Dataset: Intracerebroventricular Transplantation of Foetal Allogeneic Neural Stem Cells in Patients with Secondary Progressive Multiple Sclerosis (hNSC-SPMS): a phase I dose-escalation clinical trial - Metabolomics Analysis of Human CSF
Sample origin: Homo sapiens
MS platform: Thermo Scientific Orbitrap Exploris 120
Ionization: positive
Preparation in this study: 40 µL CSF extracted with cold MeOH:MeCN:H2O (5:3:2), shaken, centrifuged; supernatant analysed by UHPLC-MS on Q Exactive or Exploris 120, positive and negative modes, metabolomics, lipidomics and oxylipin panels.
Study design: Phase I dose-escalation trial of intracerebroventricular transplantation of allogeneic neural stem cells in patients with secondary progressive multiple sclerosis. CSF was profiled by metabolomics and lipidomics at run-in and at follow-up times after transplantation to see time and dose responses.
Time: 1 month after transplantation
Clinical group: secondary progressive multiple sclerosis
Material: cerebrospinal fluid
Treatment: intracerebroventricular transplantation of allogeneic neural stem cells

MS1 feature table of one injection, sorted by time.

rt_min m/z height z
3.65 704.1934 6.6e5 1
3.65 669.1563 3.9e5 1
3.65 777.1361 1.3e5 1
3.65 732.2246 8.4e4 1
3.65 948.1980 6.0e4 -
3.65 731.1306 5.7e4 1
3.65 474.9401 4.5e4 -
3.66 693.1174 3.2e5 1
3.66 688.1619 1.8e5 1
3.66 945.2001 1.4e5 1
3.66 83.0605 2.5e5 -
3.66 87.0918 1.6e5 -
3.66 101.0711 9.2e4 -
3.66 949.1973 3.9e4 -
3.67 952.3038 5.1e4 1
3.67 935.2206 1.2e5 -
3.68 768.1361 9.8e4 -
3.68 100.1123 6.6e4 -
3.68 353.2663 4.4e4 -
3.68 835.1243 4.3e4 1
3.68 762.1810 2.4e5 1
3.68 761.1035 6.4e4 1
3.68 859.1278 5.8e4 1
3.68 114.0663 4.0e4 -
3.68 954.3022 4.0e4 1
3.69 113.0711 6.3e5 -
3.69 83.0605 5.6e5 -
3.69 124.0871 5.1e5 -
3.69 87.0918 3.3e5 -
3.69 101.0711 1.2e5 -
3.69 101.1075 4.9e4 -
3.69 952.2077 4.5e4 1
3.69 727.1446 7.2e4 -
3.70 745.1540 9.3e4 1
3.70 118.1228 5.4e4 -
3.70 116.1435 4.7e4 -
3.70 854.1733 4.7e4 -
3.70 808.2248 8.9e4 1
3.70 807.1268 5.3e4 -
3.70 891.2335 1.2e5 -
3.70 112.1123 4.1e4 -
3.71 124.0871 6.9e5 -
3.71 872.1609 1.4e5 -
3.71 125.0711 1.2e5 -
3.71 543.1174 7.3e4 -
3.71 305.1571 5.0e4 -
3.72 594.1587 6.0e4 -
3.72 889.2325 2.2e5 1
3.72 374.0978 1.1e5 -
3.73 503.1079 7.0e5 1
3.73 299.0618 6.0e5 -
3.73 725.1633 5.9e5 1
3.73 917.1644 5.6e5 -
3.73 248.0589 5.5e5 -
3.73 429.0888 3.9e5 -
3.73 322.0778 2.7e5 -
3.73 308.0257 2.7e5 -
3.73 149.0449 2.1e5 -
3.73 790.2461 1.9e5 1
3.73 808.1685 1.8e5 -
3.73 382.0446 1.4e5 -
3.73 751.1430 1.3e5 1
3.73 415.0368 1.3e5 -
3.73 853.1711 1.3e5 -
3.73 535.1705 3.5e5 -
3.73 768.1608 2.8e5 -
3.73 390.1117 1.7e5 -
3.73 299.0794 1.5e5 -
3.73 300.0612 1.3e5 -
3.73 892.2313 1.0e5 -
3.74 359.0285 1.8e5 -
3.74 281.0515 1.6e5 -
3.74 919.1609 3.1e5 1
3.74 871.1585 1.5e5 -
3.74 79.0291 1.3e5 -
3.74 873.1549 9.6e4 -
3.74 188.0922 5.7e4 -
3.74 389.1120 5.3e5 -
3.74 766.1646 4.8e5 1
3.74 298.0818 2.0e5 -
3.74 430.0888 1.5e5 -
3.74 225.0605 1.4e5 -
3.74 190.0714 8.4e4 -
3.74 195.4222 5.7e4 -
3.75 217.1047 1.3e5 -
3.75 669.1567 6.7e5 1
3.75 918.1653 4.7e5 -
3.75 807.1656 4.3e5 -
3.75 765.1591 2.8e5 -
3.75 174.1277 1.6e5 -
3.75 407.0657 7.9e4 -
3.75 431.0862 7.6e4 -
3.76 849.1758 7.1e5 1
3.76 110.0715 6.8e5 -
3.76 87.0918 5.9e5 -
3.76 101.0711 5.0e5 -
3.76 780.1929 4.2e5 -
3.76 111.0919 2.6e5 -
3.76 97.0762 2.2e5 -
3.76 808.2643 1.7e5 -
3.76 732.2233 1.2e5 -
3.76 229.1410 7.9e4 -
3.76 153.1135 3.2e5 -
3.76 80.0370 2.1e5 -
3.76 110.5217 8.6e4 -
3.77 777.1365 2.3e5 -
3.77 542.1218 1.7e5 -
3.77 105.0425 1.7e5 -
3.77 383.2043 6.8e4 -
3.77 462.8517 5.3e4 -
3.77 934.2228 3.1e5 -
3.77 827.2431 1.3e5 -
3.77 261.1309 1.0e5 -
3.77 745.1540 9.2e4 -
3.77 170.0964 9.1e4 -
3.77 127.0867 9.0e4 -
3.77 615.1398 8.4e4 -
3.77 365.1935 7.5e4 -
3.77 582.2079 7.2e4 -
3.77 162.9070 6.7e4 -
3.77 747.1546 5.8e4 -
3.78 135.0030 2.1e5 -
3.78 367.2455 8.7e4 -
3.78 291.1931 7.7e4 -
3.78 352.8976 5.3e5 -
3.78 488.8727 5.0e5 -
3.78 420.8851 4.8e5 -
3.78 556.8602 4.2e5 -
3.78 624.8479 2.9e5 -
3.78 692.8344 2.7e5 -
3.78 880.8262 2.7e5 -
3.78 411.0940 2.6e5 1
3.78 536.1651 2.6e5 -
3.78 218.9197 2.4e5 -
3.78 760.8235 2.1e5 -
3.78 422.8819 1.8e5 -
3.78 537.1664 1.6e5 1
3.78 558.8571 1.5e5 -
3.78 828.8112 1.3e5 -
3.78 354.8948 1.3e5 -
3.78 270.9777 1.2e5 -
3.78 80.9479 1.2e5 -
3.78 284.9101 1.1e5 -
3.78 855.2073 9.2e4 -
3.78 305.1571 6.7e4 -
3.78 656.2266 6.7e4 -
3.78 132.0033 6.5e4 -
3.79 707.1699 5.8e5 1
3.79 744.8526 5.0e5 -
3.79 676.8647 4.4e5 -
3.79 872.8320 4.2e5 -
3.79 804.8449 3.2e5 -
3.79 940.8203 3.1e5 -
3.79 541.1213 2.5e5 -
3.79 974.8145 2.4e5 -
3.79 948.8137 2.2e5 -
3.79 812.8388 1.7e5 -
3.79 927.8198 1.5e5 -
3.79 961.8138 1.4e5 -
3.79 610.1849 1.3e5 -
3.79 293.2087 7.3e4 -
3.79 746.1541 7.1e4 -
3.79 69.0447 5.1e5 -
3.79 88.1122 4.7e5 -
3.79 83.0605 2.5e5 -
3.79 118.1228 2.3e5 -
3.79 859.8342 2.0e5 -
3.79 242.9256 2.0e5 -
3.79 84.0809 1.6e5 -
3.79 590.2672 1.6e5 -
3.79 757.8507 1.3e5 -
3.79 563.1263 1.2e5 -
3.79 488.1104 1.1e5 -
3.79 338.3418 9.1e4 -
3.79 415.0369 6.3e4 -
3.79 123.9645 6.9e5 -
3.79 945.2004 6.4e5 1
3.79 649.1246 5.7e5 1
3.79 103.9556 5.4e5 -
3.79 538.1448 4.8e5 1
3.79 130.1591 3.8e5 -
3.79 105.9537 3.6e5 -
3.79 165.1135 3.3e5 -
3.79 213.1418 3.2e5 -
3.79 116.1436 2.6e5 -
3.79 145.9799 2.5e5 -
3.79 370.2464 2.4e5 -
3.79 521.1183 2.2e5 -
3.79 150.1277 2.1e5 -
3.79 413.8853 1.9e5 -
3.79 222.9534 1.5e5 -
3.79 158.0964 1.4e5 -
3.79 480.1573 8.7e4 -
3.79 782.5678 8.0e4 -
3.80 440.8693 7.0e5 -
3.80 372.8818 6.9e5 -
3.80 156.9903 6.7e5 -
3.80 209.9461 6.1e5 -
3.80 354.9321 3.9e5 -
3.80 168.9195 2.1e5 -
